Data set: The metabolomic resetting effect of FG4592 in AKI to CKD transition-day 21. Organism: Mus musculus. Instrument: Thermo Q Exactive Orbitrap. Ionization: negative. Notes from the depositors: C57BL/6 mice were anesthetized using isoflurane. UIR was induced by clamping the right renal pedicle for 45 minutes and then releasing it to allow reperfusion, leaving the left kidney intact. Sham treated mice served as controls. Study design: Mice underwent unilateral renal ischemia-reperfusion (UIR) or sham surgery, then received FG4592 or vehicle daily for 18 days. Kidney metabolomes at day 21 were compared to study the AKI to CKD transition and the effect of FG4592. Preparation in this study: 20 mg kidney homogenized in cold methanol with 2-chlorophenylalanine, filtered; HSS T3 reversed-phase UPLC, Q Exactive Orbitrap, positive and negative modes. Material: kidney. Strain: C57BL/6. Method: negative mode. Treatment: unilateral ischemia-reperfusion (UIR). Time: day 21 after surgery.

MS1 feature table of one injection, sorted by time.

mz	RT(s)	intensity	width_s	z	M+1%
449.182	719	2.6e4	2	-	-
150.888	720	3.5e5	73	-	-
134.888	720	5.7e4	9	-	-
149.987	720	5.1e4	14	-	-
119.024	720	3.4e4	28	-	-
116.923	720	2.7e4	5	-	-
152.001	720	2.6e4	5	-	-
277.145	720	2.7e5	4	-	-
125.899	720	5.6e4	8	-	-
116.932	720	2.8e4	7	-	-
114.935	721	5.2e4	82	-	-
299.099	721	4.1e4	44	-	-
427.219	721	3.2e4	9	-	-
363.214	721	2.0e5	4	-	-
336.195	721	1.9e5	4	-	-
346.224	721	1.8e5	4	-	-
270.208	721	1.3e5	4	-	-
338.192	721	5.1e4	2	-	-
307.192	721	4.6e4	10	-	-
269.094	721	4.4e4	3	-	-
247.134	721	3.4e4	10	-	-
141.066	721	3.1e4	8	-	-
608.319	721	3.0e4	21	-	-
212.057	721	2.6e4	10	-	-
249.117	722	1.7e5	4	-	-
353.234	722	3.7e4	8	-	-
390.232	722	3.4e4	5	-	-
132.029	722	3.2e4	9	-	-
303.233	722	2.7e4	6	-	-
137.023	723	3.3e5	129	-	-
151.888	723	5.1e4	48	-	-
172.060	723	4.1e4	60	-	-
333.208	723	4.1e4	9	-	-
169.086	723	3.0e4	5	-	-
202.071	723	2.6e4	6	-	-
335.223	724	3.8e4	12	-	-
210.077	724	3.8e4	38	-	-
135.011	724	2.7e4	7	-	-
381.265	724	4.9e4	6	-	-
285.207	724	4.7e4	18	-	-
176.034	724	3.9e4	33	-	-
256.846	724	3.9e4	10	-	-
314.939	725	4.1e4	3	-	-
316.936	725	4.0e4	3	-	-
305.097	725	3.2e4	17	-	-
169.014	725	3.1e4	21	-	-
229.144	725	3.1e4	4	-	-
265.145	725	2.8e4	8	-	-
176.010	725	2.6e4	6	-	-
414.186	726	2.8e5	4	1	28
299.159	726	8.0e4	4	-	-
159.055	726	3.4e4	26	-	-
163.907	726	3.0e4	10	-	-
477.182	726	2.9e4	4	-	-
179.045	726	2.9e4	14	-	-
152.045	726	2.9e4	12	-	-
154.025	726	2.8e4	7	-	-
114.055	726	4.4e5	5	-	-
391.213	726	3.4e5	4	1	23
671.314	726	1.3e5	4	1	38
335.153	726	1.3e5	4	-	-
336.985	726	1.0e5	5	-	-
514.112	726	4.2e4	4	-	-
179.034	726	3.9e4	38	-	-
258.153	726	3.7e4	4	-	-
132.055	726	3.3e4	26	-	-
345.086	726	3.1e4	4	-	-
791.335	726	2.8e4	4	-	-
97.930	727	2.7e4	9	-	-
257.082	727	6.2e4	3	-	-
309.208	727	5.3e4	23	-	-
279.160	727	3.9e4	2	-	-
288.986	728	1.3e5	5	-	-
453.169	728	1.1e5	3	-	-
480.188	728	6.3e4	3	-	-
166.025	728	3.5e4	10	-	-
517.118	728	3.5e4	3	-	-
119.024	728	3.4e4	3	-	-
283.104	728	3.3e4	21	-	-
213.088	728	2.7e4	7	-	-
513.190	729	2.8e5	4	-	-
249.117	729	2.1e5	4	-	-
515.187	729	9.8e4	4	-	-
530.181	729	8.1e4	3	-	-
149.987	729	5.6e4	14	-	-
503.162	729	5.3e4	3	-	-
347.144	729	4.5e4	3	-	-
199.035	729	4.1e4	19	-	-
553.372	729	2.7e4	6	-	-
157.122	729	3.7e4	10	-	-
166.993	729	3.5e4	11	-	-
168.029	729	2.9e4	15	-	-
548.336	729	2.6e4	7	-	-
501.180	730	3.5e4	4	-	-
355.195	730	3.1e4	6	-	-
150.049	730	3.1e4	28	-	-
174.886	731	3.7e4	17	-	-
85.028	731	3.6e4	40	-	-
185.117	731	3.5e4	23	-	-
337.239	731	3.4e4	4	-	-
